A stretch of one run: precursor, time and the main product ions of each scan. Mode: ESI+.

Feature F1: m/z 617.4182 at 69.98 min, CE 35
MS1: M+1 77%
```text
<221.167, 7>
<391.330, 4>
<525.498, 100>
<581.403, 9>
<599.424, 42>
```

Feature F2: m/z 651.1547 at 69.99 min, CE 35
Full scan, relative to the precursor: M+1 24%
```text
<271.090, 100>
<433.175, 5>
<519.112, 62>
<565.153, 5>
```

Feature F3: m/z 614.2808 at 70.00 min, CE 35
```text
<368.026, 17>
<465.296, 14>
<478.550, 18>
<502.676, 13>
<537.303, 20>
<541.238, 36>
<542.558, 17>
<567.510, 19>
<569.337, 23>
<582.120, 15>
<595.412, 100>
<596.401, 72>
<597.102, 17>
<604.824, 15>
```

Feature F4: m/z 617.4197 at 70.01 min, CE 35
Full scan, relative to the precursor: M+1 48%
```text
<221.174, 14>
<390.253, 4>
<391.227, 4>
<511.337, 5>
<525.401, 100>
<563.567, 4>
<581.357, 9>
<598.497, 5>
<599.431, 41>
```

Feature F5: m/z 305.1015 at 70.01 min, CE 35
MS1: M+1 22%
```text
<203.019, 100>
```

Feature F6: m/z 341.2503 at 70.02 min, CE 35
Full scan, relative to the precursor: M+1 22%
```text
<247.301, 6>
<283.172, 4>
<305.326, 4>
<323.236, 100>
```

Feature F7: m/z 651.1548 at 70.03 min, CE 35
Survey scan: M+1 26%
```text
<271.109, 100>
<433.181, 6>
<519.241, 61>
<565.164, 5>
```

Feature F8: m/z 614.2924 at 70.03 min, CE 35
```text
<371.313, 17>
<419.288, 16>
<467.490, 23>
<523.595, 17>
<527.417, 23>
<542.441, 30>
<546.002, 23>
<567.648, 20>
<569.461, 20>
<577.703, 38>
<580.571, 22>
<595.405, 100>
<596.475, 57>
<597.209, 17>
```

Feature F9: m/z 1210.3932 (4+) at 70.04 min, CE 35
```text
<1012.681, 35>
<1047.605, 36>
<1060.576, 47>
<1163.496, 26>
<1164.307, 32>
<1166.027, 18>
<1182.667, 24>
<1191.849, 96>
<1255.488, 82>
<1261.311, 100>
<1332.609, 20>
<1424.800, 19>
<1460.568, 23>
<1756.819, 22>
```

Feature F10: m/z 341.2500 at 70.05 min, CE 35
```text
<247.191, 6>
<283.241, 5>
<323.264, 100>
```

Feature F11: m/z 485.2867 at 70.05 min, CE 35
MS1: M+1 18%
```text
<222.850, 11>
<337.327, 13>
<351.410, 17>
<363.438, 17>
<393.410, 12>
<410.810, 11>
<439.134, 13>
<440.384, 11>
<443.180, 12>
<449.188, 22>
<457.322, 19>
<467.058, 100>
<467.664, 20>
<468.376, 13>
```

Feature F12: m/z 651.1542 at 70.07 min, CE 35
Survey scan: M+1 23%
```text
<271.059, 100>
<433.231, 5>
<519.229, 56>
<565.188, 6>
<633.436, 4>
```

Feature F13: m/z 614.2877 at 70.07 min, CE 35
```text
<388.382, 17>
<398.369, 21>
<534.899, 26>
<542.466, 21>
<549.771, 16>
<554.569, 15>
<568.234, 21>
<569.650, 18>
<577.491, 25>
<581.343, 23>
<585.215, 30>
<595.273, 67>
<596.213, 100>
<597.009, 14>
```

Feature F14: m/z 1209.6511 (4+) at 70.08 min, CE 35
```text
<741.437, 10>
<962.754, 8>
<1047.593, 46>
<1154.525, 54>
<1163.270, 19>
<1165.652, 24>
<1191.278, 49>
<1261.446, 100>
```

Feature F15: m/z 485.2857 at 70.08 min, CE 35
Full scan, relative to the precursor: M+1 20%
```text
<261.208, 13>
<299.074, 18>
<397.489, 17>
<412.978, 10>
<421.229, 11>
<423.180, 10>
<434.152, 12>
<439.272, 16>
<441.453, 12>
<443.868, 22>
<449.261, 14>
<453.167, 18>
<466.826, 28>
<467.427, 100>
```

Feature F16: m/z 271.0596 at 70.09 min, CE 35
```text
<96.884, 7>
<153.024, 47>
<156.994, 8>
<159.123, 9>
<169.067, 6>
<203.045, 12>
<213.182, 11>
<215.088, 11>
<225.113, 16>
<229.133, 18>
<229.992, 12>
<235.224, 8>
<243.111, 15>
<253.148, 100>
```

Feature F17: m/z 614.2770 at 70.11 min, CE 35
```text
<256.151, 17>
<297.242, 23>
<406.379, 17>
<438.992, 16>
<483.253, 29>
<518.289, 29>
<530.312, 18>
<553.358, 17>
<556.852, 22>
<569.840, 32>
<578.731, 18>
<581.243, 18>
<595.578, 100>
<596.566, 73>
```

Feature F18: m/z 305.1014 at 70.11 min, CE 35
```text
<203.026, 100>
```

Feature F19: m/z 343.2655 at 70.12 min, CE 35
```text
<325.216, 100>
```

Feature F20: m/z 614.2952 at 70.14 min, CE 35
```text
<421.450, 28>
<450.028, 42>
<461.762, 39>
<479.383, 27>
<501.670, 22>
<525.477, 30>
<541.099, 26>
<553.431, 32>
<567.605, 23>
<569.244, 31>
<577.464, 22>
<595.290, 100>
<596.405, 80>
<597.304, 33>
```

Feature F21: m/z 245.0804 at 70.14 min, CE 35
```text
<188.968, 100>
<206.986, 4>
```

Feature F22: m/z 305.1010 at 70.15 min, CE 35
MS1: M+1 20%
```text
<203.031, 100>
```

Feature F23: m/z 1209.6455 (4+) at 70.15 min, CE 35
```text
<669.212, 18>
<884.659, 47>
<1020.212, 49>
<1046.276, 10>
<1047.502, 26>
<1066.470, 36>
<1078.578, 53>
<1137.354, 52>
<1183.142, 100>
<1188.894, 28>
<1190.850, 19>
<1192.272, 60>
<1446.306, 59>
```

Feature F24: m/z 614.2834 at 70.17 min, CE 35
```text
<253.245, 17>
<450.712, 12>
<452.186, 15>
<483.331, 16>
<501.244, 17>
<511.898, 17>
<513.434, 14>
<532.448, 16>
<541.319, 12>
<585.227, 24>
<590.524, 22>
<595.151, 52>
<596.405, 100>
<604.920, 19>
```

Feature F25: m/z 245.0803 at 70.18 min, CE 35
```text
<188.965, 100>
<206.983, 5>
```

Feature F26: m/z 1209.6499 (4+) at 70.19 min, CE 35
```text
<808.661, 44>
<826.585, 30>
<1051.655, 24>
<1095.831, 25>
<1120.833, 40>
<1165.508, 36>
<1191.510, 36>
<1193.547, 24>
<1256.758, 80>
<1261.935, 100>
<1290.793, 40>
<1391.704, 31>
<1394.267, 56>
<1784.143, 36>
```

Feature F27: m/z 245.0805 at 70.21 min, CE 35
```text
<188.969, 100>
<207.099, 5>
```

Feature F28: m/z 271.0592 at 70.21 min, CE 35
```text
<143.036, 8>
<152.996, 32>
<187.127, 5>
<193.054, 7>
<203.067, 13>
<213.144, 5>
<225.000, 11>
<228.974, 10>
<229.910, 9>
<234.983, 6>
<243.106, 8>
<250.866, 5>
<253.086, 100>
<256.166, 5>
```

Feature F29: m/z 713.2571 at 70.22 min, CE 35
```text
<231.133, 14>
<341.169, 19>
<417.314, 16>
<458.729, 22>
<531.259, 14>
<539.393, 17>
<548.796, 15>
<550.878, 19>
<634.669, 18>
<652.957, 46>
<653.920, 22>
<667.727, 35>
<694.585, 29>
<695.513, 100>
```

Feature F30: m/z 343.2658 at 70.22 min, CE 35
```text
<325.166, 100>
```

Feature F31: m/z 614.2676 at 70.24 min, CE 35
```text
<300.338, 12>
<308.132, 9>
<439.755, 15>
<441.540, 8>
<525.627, 10>
<553.497, 9>
<569.535, 17>
<577.307, 17>
<578.003, 16>
<581.507, 19>
<583.367, 10>
<595.375, 100>
<596.431, 31>
<597.424, 8>
```

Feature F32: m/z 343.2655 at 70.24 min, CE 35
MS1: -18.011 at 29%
```text
<325.273, 100>
```

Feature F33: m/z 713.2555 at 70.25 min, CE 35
```text
<341.125, 23>
<415.325, 28>
<434.824, 31>
<439.367, 46>
<501.243, 36>
<536.980, 34>
<666.120, 35>
<672.097, 44>
<674.962, 42>
<676.456, 41>
<690.347, 52>
<693.920, 49>
<694.797, 100>
<695.622, 72>
```

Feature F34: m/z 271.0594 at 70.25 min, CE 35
```text
<119.047, 8>
<143.189, 11>
<145.045, 15>
<152.949, 70>
<155.042, 8>
<171.105, 9>
<193.153, 8>
<203.078, 11>
<225.229, 26>
<229.028, 25>
<229.844, 18>
<235.171, 12>
<243.221, 24>
<253.184, 100>
```

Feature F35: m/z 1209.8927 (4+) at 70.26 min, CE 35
```text
<756.297, 35>
<778.222, 39>
<884.455, 60>
<910.444, 48>
<976.717, 44>
<1047.386, 43>
<1124.152, 42>
<1162.960, 100>
<1191.765, 91>
<1193.635, 34>
<1261.277, 55>
<1330.797, 50>
<1457.442, 64>
<1557.690, 48>
```

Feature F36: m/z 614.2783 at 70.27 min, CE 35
```text
<434.093, 13>
<443.405, 10>
<462.258, 10>
<478.141, 12>
<479.193, 18>
<512.214, 13>
<539.391, 13>
<540.690, 27>
<555.641, 13>
<567.308, 16>
<579.096, 18>
<595.395, 85>
<596.321, 100>
<612.544, 12>
```

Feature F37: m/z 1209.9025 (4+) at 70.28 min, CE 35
```text
<500.041, 17>
<630.985, 25>
<683.319, 18>
<885.827, 24>
<918.651, 33>
<932.586, 28>
<965.306, 29>
<999.487, 23>
<1047.619, 31>
<1148.115, 17>
<1155.785, 20>
<1214.579, 20>
<1450.907, 19>
<1475.955, 100>
```

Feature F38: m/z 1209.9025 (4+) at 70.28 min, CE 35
```text
<446.749, 64>
<561.497, 22>
<635.900, 25>
<748.037, 33>
<885.471, 21>
<895.490, 25>
<900.348, 21>
<1047.499, 24>
<1173.787, 18>
<1191.416, 100>
<1358.214, 21>
<1460.187, 29>
<1474.907, 28>
<1756.992, 54>
```

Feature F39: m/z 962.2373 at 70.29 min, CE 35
```text
<495.700, 25>
<519.332, 18>
<670.641, 21>
<677.522, 26>
<734.430, 23>
<735.390, 19>
<819.474, 39>
<838.933, 15>
<846.718, 30>
<882.115, 22>
<916.926, 39>
<923.411, 33>
<943.635, 100>
<944.521, 17>
```

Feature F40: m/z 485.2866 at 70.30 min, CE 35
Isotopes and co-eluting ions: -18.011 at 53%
```text
<327.102, 19>
<333.321, 16>
<351.398, 14>
<355.376, 16>
<361.066, 14>
<372.935, 13>
<381.148, 17>
<409.444, 15>
<411.505, 21>
<438.403, 14>
<439.240, 19>
<448.997, 24>
<466.806, 62>
<467.437, 100>
```

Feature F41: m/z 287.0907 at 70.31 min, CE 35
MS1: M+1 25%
```text
<203.009, 100>
```

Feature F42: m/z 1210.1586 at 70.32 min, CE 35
```text
<485.530, 16>
<582.193, 18>
<618.928, 42>
<654.621, 25>
<854.774, 69>
<863.659, 19>
<867.759, 21>
<868.525, 17>
<950.245, 34>
<1047.575, 100>
<1078.517, 19>
<1107.767, 13>
<1134.800, 15>
<1177.285, 13>
```

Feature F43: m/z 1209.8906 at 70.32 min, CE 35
```text
<367.240, 15>
<455.167, 13>
<462.483, 8>
<702.292, 12>
<865.467, 15>
<884.197, 49>
<885.456, 100>
<997.793, 26>
<1046.211, 30>
<1147.864, 14>
<1165.552, 40>
<1173.140, 12>
<1191.737, 30>
<1194.048, 19>
```

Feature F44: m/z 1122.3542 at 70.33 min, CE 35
```text
<575.246, 7>
<778.234, 12>
<869.901, 10>
<878.119, 27>
<878.983, 13>
<879.771, 7>
<890.208, 23>
<891.427, 6>
<990.197, 100>
<991.209, 5>
<1086.349, 4>
<1103.314, 13>
```

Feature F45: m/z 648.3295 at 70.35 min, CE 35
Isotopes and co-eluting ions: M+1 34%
```text
<191.148, 9>
<223.166, 11>
<274.088, 6>
<315.156, 6>
<327.235, 15>
<340.962, 19>
<373.211, 91>
<399.238, 6>
<416.273, 19>
<502.400, 8>
<519.251, 100>
<573.292, 11>
<629.334, 11>
<630.413, 14>
```

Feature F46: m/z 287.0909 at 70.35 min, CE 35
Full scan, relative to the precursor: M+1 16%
```text
<203.010, 100>
```

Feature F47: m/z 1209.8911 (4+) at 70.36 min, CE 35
```text
<371.169, 30>
<429.172, 33>
<431.270, 37>
<760.699, 13>
<978.120, 9>
<995.312, 19>
<1029.382, 23>
<1047.417, 100>
<1075.407, 16>
<1099.738, 13>
<1131.453, 51>
<1191.333, 37>
<1192.169, 32>
<1766.551, 57>
```

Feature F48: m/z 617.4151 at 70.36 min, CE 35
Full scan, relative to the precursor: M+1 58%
```text
<207.069, 4>
<221.208, 14>
<377.307, 5>
<389.307, 4>
<525.484, 100>
<570.794, 6>
<581.502, 9>
<598.557, 5>
<599.493, 72>
<608.938, 5>
```

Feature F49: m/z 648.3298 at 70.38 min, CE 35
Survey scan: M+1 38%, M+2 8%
```text
<191.120, 7>
<223.091, 13>
<315.200, 7>
<327.224, 11>
<341.191, 18>
<373.231, 82>
<399.327, 14>
<416.187, 20>
<444.258, 8>
<518.796, 27>
<519.406, 100>
<573.328, 14>
<629.247, 7>
<630.179, 16>
```

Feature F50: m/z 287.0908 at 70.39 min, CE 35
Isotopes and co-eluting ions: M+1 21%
```text
<203.009, 100>
```

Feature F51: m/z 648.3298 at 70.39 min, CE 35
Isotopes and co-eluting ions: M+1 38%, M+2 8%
```text
<223.079, 11>
<315.197, 6>
<327.115, 10>
<341.313, 11>
<373.188, 71>
<374.316, 16>
<399.286, 8>
<416.189, 15>
<502.341, 6>
<519.290, 100>
<520.349, 25>
<573.310, 8>
<630.427, 8>
<631.368, 5>
```

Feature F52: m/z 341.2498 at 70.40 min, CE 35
```text
<247.308, 6>
<323.255, 100>
```

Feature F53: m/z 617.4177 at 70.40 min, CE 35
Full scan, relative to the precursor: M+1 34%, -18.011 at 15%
```text
<197.188, 5>
<221.181, 16>
<224.943, 9>
<237.160, 4>
<298.998, 5>
<333.185, 5>
<511.287, 8>
<525.432, 100>
<537.971, 5>
<554.417, 4>
<580.971, 5>
<581.679, 5>
<598.575, 11>
<599.518, 65>
```

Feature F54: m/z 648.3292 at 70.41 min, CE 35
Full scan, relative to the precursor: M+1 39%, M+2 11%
```text
<223.101, 11>
<315.121, 6>
<327.149, 17>
<331.289, 4>
<340.669, 4>
<341.317, 13>
<373.242, 77>
<399.303, 10>
<416.321, 16>
<502.404, 7>
<519.296, 100>
<573.482, 12>
<629.330, 7>
<630.313, 11>
```

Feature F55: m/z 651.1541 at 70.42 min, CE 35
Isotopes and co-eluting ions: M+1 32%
```text
<271.087, 100>
<433.131, 6>
<519.170, 69>
<521.283, 8>
<633.326, 4>
```

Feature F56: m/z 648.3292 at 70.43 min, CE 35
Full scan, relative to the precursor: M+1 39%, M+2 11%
```text
<223.100, 11>
<315.182, 6>
<327.237, 10>
<341.331, 10>
<373.237, 75>
<374.381, 16>
<399.340, 8>
<416.214, 16>
<502.302, 6>
<519.232, 100>
<520.349, 29>
<573.378, 8>
<630.372, 6>
<631.362, 7>
```

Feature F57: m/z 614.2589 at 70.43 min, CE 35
```text
<425.290, 20>
<478.268, 20>
<541.265, 29>
<548.889, 18>
<552.523, 22>
<553.375, 19>
<555.986, 31>
<569.251, 28>
<570.093, 30>
<571.169, 34>
<577.716, 25>
<581.486, 30>
<595.495, 100>
<596.363, 81>
```

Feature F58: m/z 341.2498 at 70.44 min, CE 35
```text
<305.279, 4>
<323.235, 100>
```

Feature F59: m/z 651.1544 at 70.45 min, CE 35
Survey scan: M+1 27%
```text
<271.087, 100>
<375.310, 5>
<433.223, 6>
<519.126, 56>
<521.253, 8>
<565.126, 5>
```

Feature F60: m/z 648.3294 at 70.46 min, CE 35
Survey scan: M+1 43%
```text
<223.095, 10>
<274.024, 5>
<315.122, 6>
<327.211, 10>
<341.185, 14>
<373.232, 69>
<374.290, 15>
<399.356, 7>
<416.180, 18>
<502.321, 6>
<519.249, 100>
<520.291, 28>
<573.334, 10>
<630.547, 4>
```

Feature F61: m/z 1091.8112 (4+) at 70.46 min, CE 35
```text
<703.311, 34>
<808.962, 38>
<809.717, 33>
<843.609, 47>
<914.084, 32>
<929.301, 53>
<963.337, 30>
<967.652, 100>
<1048.064, 90>
<1069.594, 49>
<1073.483, 45>
<1074.210, 36>
<1076.629, 66>
<1377.385, 36>
```

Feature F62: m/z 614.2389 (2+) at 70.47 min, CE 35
```text
<369.410, 17>
<381.113, 16>
<431.943, 32>
<461.464, 18>
<539.827, 17>
<544.974, 20>
<567.649, 17>
<568.370, 28>
<571.335, 18>
<578.476, 19>
<581.415, 39>
<595.444, 100>
<596.366, 57>
<597.318, 19>
```

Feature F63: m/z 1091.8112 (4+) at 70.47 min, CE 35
```text
<637.285, 28>
<758.613, 56>
<767.557, 45>
<790.023, 31>
<865.493, 100>
<903.819, 33>
<910.232, 28>
<929.409, 66>
<1033.487, 37>
<1034.100, 98>
<1055.729, 46>
<1074.309, 32>
<1270.029, 49>
<1336.393, 42>
```

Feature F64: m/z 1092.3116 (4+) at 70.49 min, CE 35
```text
<699.211, 73>
<730.779, 31>
<800.570, 20>
<853.872, 20>
<929.379, 29>
<978.724, 34>
<1027.525, 23>
<1029.328, 32>
<1059.631, 38>
<1073.713, 49>
<1279.870, 46>
<1313.532, 100>
<1411.533, 46>
<1527.656, 25>
```

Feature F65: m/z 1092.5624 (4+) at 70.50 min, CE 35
```text
<887.608, 23>
<911.823, 28>
<929.415, 25>
<1012.890, 21>
<1052.010, 20>
<1058.767, 49>
<1061.039, 20>
<1070.664, 30>
<1142.968, 21>
<1192.048, 21>
<1362.477, 100>
<1392.837, 28>
<1499.197, 21>
<1804.122, 17>
```

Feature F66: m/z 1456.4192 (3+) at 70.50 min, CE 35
```text
<1051.842, 46>
<1127.145, 19>
<1217.831, 15>
<1293.794, 55>
<1334.985, 10>
<1336.386, 29>
<1374.157, 100>
<1375.351, 57>
<1393.475, 19>
<1406.100, 24>
<1424.406, 21>
<1438.411, 34>
<1678.125, 35>
<1875.056, 12>
```

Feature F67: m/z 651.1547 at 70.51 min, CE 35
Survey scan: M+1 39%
```text
<271.086, 100>
<475.208, 4>
<519.204, 59>
<521.204, 11>
<565.046, 4>
```

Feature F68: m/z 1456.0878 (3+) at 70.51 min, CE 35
```text
<977.757, 19>
<1112.506, 48>
<1207.917, 71>
<1214.321, 42>
<1275.301, 37>
<1293.584, 17>
<1437.855, 79>
<1561.009, 100>
<1657.679, 15>
<1919.827, 43>
```

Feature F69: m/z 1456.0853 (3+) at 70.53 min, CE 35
```text
<1329.257, 28>
<1389.370, 100>
<1392.929, 42>
<1393.775, 9>
<1419.742, 55>
<1439.020, 39>
<1487.821, 27>
<1563.718, 8>
<1657.571, 25>
<1705.619, 12>
```

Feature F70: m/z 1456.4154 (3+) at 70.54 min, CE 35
```text
<429.315, 30>
<1072.417, 20>
<1090.788, 30>
<1204.885, 29>
<1364.714, 94>
<1393.335, 66>
<1555.542, 34>
<1573.134, 100>
<1608.639, 42>
<1618.059, 33>
<1657.680, 40>
<1676.786, 28>
<1808.058, 30>
<1952.682, 22>
```

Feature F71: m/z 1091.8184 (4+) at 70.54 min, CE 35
```text
<541.559, 42>
<627.793, 43>
<749.432, 45>
<930.596, 37>
<1030.823, 32>
<1033.699, 68>
<1046.328, 34>
<1048.670, 100>
<1064.485, 36>
<1073.902, 54>
<1074.656, 48>
<1077.295, 39>
<1154.678, 55>
<1392.992, 70>
```

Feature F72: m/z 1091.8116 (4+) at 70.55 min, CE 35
```text
<431.159, 43>
<472.246, 76>
<704.396, 46>
<897.893, 41>
<1039.771, 40>
<1054.127, 39>
<1074.040, 52>
<1075.012, 36>
<1104.643, 34>
<1175.775, 31>
<1215.033, 34>
<1319.491, 100>
<1362.583, 73>
<1392.626, 63>
```

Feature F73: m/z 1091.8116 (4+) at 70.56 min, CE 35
```text
<571.318, 60>
<622.365, 84>
<691.527, 40>
<721.321, 57>
<767.535, 66>
<831.930, 49>
<857.132, 30>
<927.900, 58>
<1027.585, 37>
<1034.767, 79>
<1063.829, 35>
<1073.801, 63>
<1269.350, 61>
<1393.578, 100>
```

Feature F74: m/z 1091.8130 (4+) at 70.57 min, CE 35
```text
<595.583, 47>
<637.121, 35>
<853.772, 37>
<930.420, 36>
<949.614, 35>
<1038.768, 40>
<1048.620, 100>
<1059.684, 46>
<1105.905, 75>
<1271.080, 64>
<1278.458, 79>
<1319.573, 45>
<1362.491, 72>
<1580.929, 35>
```

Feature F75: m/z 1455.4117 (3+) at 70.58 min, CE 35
```text
<1397.008, 50>
<1427.233, 17>
<1438.071, 100>
<1457.448, 28>
```

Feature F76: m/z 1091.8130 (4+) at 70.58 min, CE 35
```text
<525.255, 35>
<680.881, 25>
<925.775, 19>
<929.575, 100>
<931.290, 52>
<1003.630, 34>
<1027.792, 34>
<1048.081, 28>
<1055.135, 29>
<1073.860, 24>
<1074.616, 90>
<1269.553, 29>
<1282.085, 40>
<1933.111, 20>
```

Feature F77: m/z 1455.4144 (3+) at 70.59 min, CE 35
```text
<833.520, 34>
<889.376, 49>
<1279.838, 53>
<1283.158, 52>
<1336.815, 52>
<1393.453, 91>
<1407.296, 64>
<1419.870, 72>
<1439.138, 69>
<1527.902, 95>
<1657.297, 91>
<1659.192, 100>
<1695.221, 49>
<1961.655, 59>
```

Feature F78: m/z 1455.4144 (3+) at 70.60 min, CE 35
```text
<847.325, 21>
<1257.174, 100>
<1359.818, 14>
<1383.821, 9>
<1438.752, 59>
```

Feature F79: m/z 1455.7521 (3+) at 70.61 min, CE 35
```text
<1279.832, 49>
<1382.993, 37>
<1383.734, 20>
<1410.890, 56>
<1424.561, 100>
<1432.170, 98>
<1437.608, 51>
```

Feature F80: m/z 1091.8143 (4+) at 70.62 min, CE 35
```text
<820.665, 36>
<930.533, 30>
<1011.508, 63>
<1022.829, 47>
<1046.135, 31>
<1073.902, 48>
<1215.963, 45>
<1221.115, 44>
<1222.085, 51>
<1223.712, 44>
<1314.171, 100>
<1318.776, 30>
<1363.271, 76>
<1789.866, 44>
```

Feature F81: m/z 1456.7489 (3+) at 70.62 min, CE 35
```text
<955.076, 50>
<1051.392, 100>
<1280.278, 73>
<1374.102, 55>
<1384.619, 86>
<1393.304, 72>
<1424.507, 43>
<1433.615, 72>
<1573.395, 48>
<1657.790, 67>
<1779.453, 53>
<1879.826, 75>
<1968.196, 58>
<1970.639, 79>
```

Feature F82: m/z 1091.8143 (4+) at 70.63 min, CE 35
```text
<1022.748, 25>
<1055.415, 9>
<1059.504, 100>
<1072.683, 13>
<1143.463, 36>
<1192.366, 15>
<1193.062, 15>
<1314.098, 26>
<1314.712, 10>
<1363.250, 49>
<1393.094, 9>
<1394.040, 20>
<1412.086, 11>
<1658.914, 9>
```

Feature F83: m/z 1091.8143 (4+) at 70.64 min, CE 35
```text
<731.950, 38>
<760.565, 27>
<854.560, 37>
<915.241, 28>
<927.726, 15>
<947.888, 55>
<1008.851, 27>
<1062.549, 47>
<1071.737, 23>
<1073.772, 100>
<1075.335, 38>
<1079.127, 16>
<1325.821, 31>
<1400.481, 30>
```

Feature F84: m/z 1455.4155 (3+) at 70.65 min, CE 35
```text
<1325.331, 49>
<1352.996, 50>
<1446.820, 100>
<1559.989, 51>
```

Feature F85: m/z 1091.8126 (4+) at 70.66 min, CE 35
```text
<790.417, 19>
<855.697, 23>
<948.494, 22>
<989.943, 23>
<1022.236, 36>
<1037.271, 23>
<1059.571, 60>
<1062.150, 17>
<1072.937, 16>
<1074.709, 28>
<1221.933, 100>
<1314.514, 31>
<1337.141, 17>
<1363.137, 63>
```

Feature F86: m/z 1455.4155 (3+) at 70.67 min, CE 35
```text
<813.488, 46>
<939.494, 36>
<1120.497, 45>
<1132.279, 34>
<1197.999, 42>
<1224.119, 100>
<1362.789, 51>
<1393.415, 36>
<1518.770, 53>
<1520.692, 40>
<1565.085, 68>
<1573.488, 43>
<1581.944, 59>
<1659.076, 36>
```

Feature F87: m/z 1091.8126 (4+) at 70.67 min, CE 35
```text
<1022.690, 46>
<1049.474, 14>
<1059.482, 100>
<1060.511, 16>
<1072.580, 21>
<1143.308, 50>
<1192.784, 29>
<1221.839, 36>
<1279.985, 21>
<1314.088, 34>
<1363.321, 93>
<1393.551, 38>
<1394.391, 17>
<1412.532, 31>
```

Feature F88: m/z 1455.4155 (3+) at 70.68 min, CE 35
```text
<924.895, 36>
<1240.108, 100>
<1330.935, 53>
<1419.079, 58>
<1436.846, 28>
<1437.663, 87>
```

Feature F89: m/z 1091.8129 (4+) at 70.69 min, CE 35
```text
<986.955, 20>
<1012.253, 22>
<1022.725, 31>
<1059.536, 59>
<1074.527, 34>
<1077.188, 31>
<1082.935, 20>
<1106.012, 57>
<1192.974, 27>
<1314.391, 21>
<1336.855, 30>
<1363.140, 100>
<1573.777, 23>
<1658.327, 36>
```

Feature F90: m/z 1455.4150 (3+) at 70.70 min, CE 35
```text
<1045.255, 42>
<1138.002, 34>
<1280.697, 92>
<1305.212, 51>
<1337.887, 44>
<1384.752, 98>
<1393.623, 100>
<1406.302, 97>
<1408.514, 60>
<1440.804, 37>
<1580.524, 36>
<1658.176, 83>
<1666.300, 41>
<1705.653, 42>
```

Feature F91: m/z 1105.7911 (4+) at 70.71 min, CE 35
```text
<998.099, 15>
<1072.715, 42>
<1088.096, 24>
<1286.182, 17>
<1324.789, 65>
<1329.829, 33>
<1330.579, 71>
<1353.679, 27>
<1362.693, 19>
<1368.305, 29>
<1391.504, 55>
<1392.161, 18>
<1397.260, 100>
<1397.903, 69>
```

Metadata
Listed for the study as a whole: Petroselinum crispum, blank sample
Mass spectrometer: LTQ-FT (Thermo Fisher Scientific)
This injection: treatment: cultivation shelf grown; tissue: shoot; organism: Petroselinum crispum
Dataset: LC-MS analysis of parsley
